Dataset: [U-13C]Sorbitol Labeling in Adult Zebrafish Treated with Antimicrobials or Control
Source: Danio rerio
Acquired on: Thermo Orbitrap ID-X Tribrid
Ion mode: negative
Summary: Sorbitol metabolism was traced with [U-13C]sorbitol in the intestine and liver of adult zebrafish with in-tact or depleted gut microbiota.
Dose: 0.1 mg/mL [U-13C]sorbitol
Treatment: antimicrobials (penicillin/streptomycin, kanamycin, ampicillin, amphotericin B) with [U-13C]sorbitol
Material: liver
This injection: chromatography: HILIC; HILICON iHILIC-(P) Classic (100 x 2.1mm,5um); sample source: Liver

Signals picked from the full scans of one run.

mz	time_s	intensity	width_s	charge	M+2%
82.041	746	3.1e3	13	-	-
98.025	746	3.0e3	11	-	-
141.020	747	2.3e4	55	-	-
243.011	747	6.4e3	7	-	-
173.423	747	3.2e3	27	-	-
204.970	747	6.5e3	27	-	-
156.001	748	3.9e3	67	-	-
122.024	748	3.2e3	13	-	-
95.025	749	3.0e3	61	-	-
125.900	750	3.8e4	7	1	-
114.936	750	3.1e4	9	-	-
116.934	750	8.6e3	21	-	-
110.025	750	3.5e3	24	-	-
143.071	750	3.5e3	64	-	-
270.942	750	3.4e3	22	-	-
143.035	751	6.3e3	119	-	-
120.038	753	2.3e4	5	1	-
243.009	753	9.8e3	66	-	-
288.083	753	3.9e3	18	-	-
101.024	753	1.2e4	65	-	-
201.026	753	4.0e3	11	-	-
125.900	754	3.6e4	4	-	-
112.052	754	1.2e4	32	-	-
92.025	754	3.1e3	17	-	-
223.020	755	9.6e3	60	-	-
135.030	755	4.5e3	10	-	-
118.993	756	1.5e4	31	-	-
68.996	756	4.4e4	4	-	-
120.038	756	2.5e4	5	1	-
156.946	756	1.7e4	30	-	-
143.021	757	8.0e3	68	-	-
174.961	757	3.0e3	22	-	-
96.970	759	8.0e4	3	-	-
78.959	759	2.2e4	7	-	-
341.025	759	7.2e3	11	1	-
202.079	759	6.8e3	63	-	-
262.032	760	3.7e3	9	-	-
425.081	761	4.8e4	8	1	7
565.048	762	4.6e4	8	1	5
112.999	762	9.3e3	23	-	-
147.030	762	5.9e3	50	-	-
447.063	762	3.9e3	10	-	-
568.058	762	3.7e3	10	-	-
121.031	763	5.7e3	9	1	-
98.025	763	4.6e3	19	-	-
587.030	763	3.6e3	10	-	-
82.041	763	3.2e3	5	-	-
116.035	763	3.0e3	66	-	-
124.041	764	3.2e3	10	-	-
125.900	765	3.1e4	5	-	-
87.003	766	3.3e3	51	-	-
78.959	766	1.7e4	5	-	-
120.038	767	2.1e4	10	-	-
116.929	767	4.2e3	8	-	-
103.040	768	2.9e4	40	-	-
82.041	768	6.5e3	33	-	-
113.989	768	3.4e3	5	-	-
204.972	768	3.6e3	8	-	-
122.025	768	3.0e3	37	-	-
162.982	769	5.7e4	69	-	-
247.166	769	3.6e3	13	-	-
101.061	770	4.0e3	4	-	-
141.022	771	6.5e3	4	-	-
123.989	771	3.0e3	15	-	-
125.900	771	3.9e4	8	-	-
181.009	771	6.8e3	61	-	-
141.012	772	6.5e3	2	-	-
121.031	772	4.6e3	4	-	-
123.902	772	8.5e4	5	-	-
156.946	772	1.6e4	12	-	-
286.973	772	4.2e3	25	-	-
151.043	772	3.8e3	64	-	-
99.006	773	4.6e4	63	-	-
88.041	773	3.4e3	4	-	-
112.052	774	1.2e4	33	-	-
128.035	774	7.6e3	69	-	-
173.424	774	3.1e3	13	-	-
125.900	774	3.9e4	7	-	-
270.942	774	4.0e3	24	-	-
106.041	775	3.6e3	17	-	-
130.087	775	2.4e4	105	-	-
116.072	775	1.2e4	64	-	-
116.934	775	9.8e3	45	-	-
171.102	775	3.7e3	60	-	-
128.010	775	3.3e3	24	-	-
73.030	776	3.3e4	63	-	-
127.015	777	7.1e3	65	-	-
120.038	777	2.3e4	8	-	-
75.009	777	1.2e4	67	-	-
116.928	778	4.5e3	61	-	-
76.970	778	3.7e3	29	-	-
127.001	778	3.2e3	8	-	-
246.981	778	6.6e3	27	-	-
196.938	779	1.2e4	25	-	-
129.056	779	7.5e3	71	-	-
141.019	780	3.6e4	5	-	-
83.025	780	2.7e4	26	-	-
143.991	780	9.8e3	27	-	-
174.959	780	8.0e3	4	-	-
141.013	780	6.5e3	3	-	-
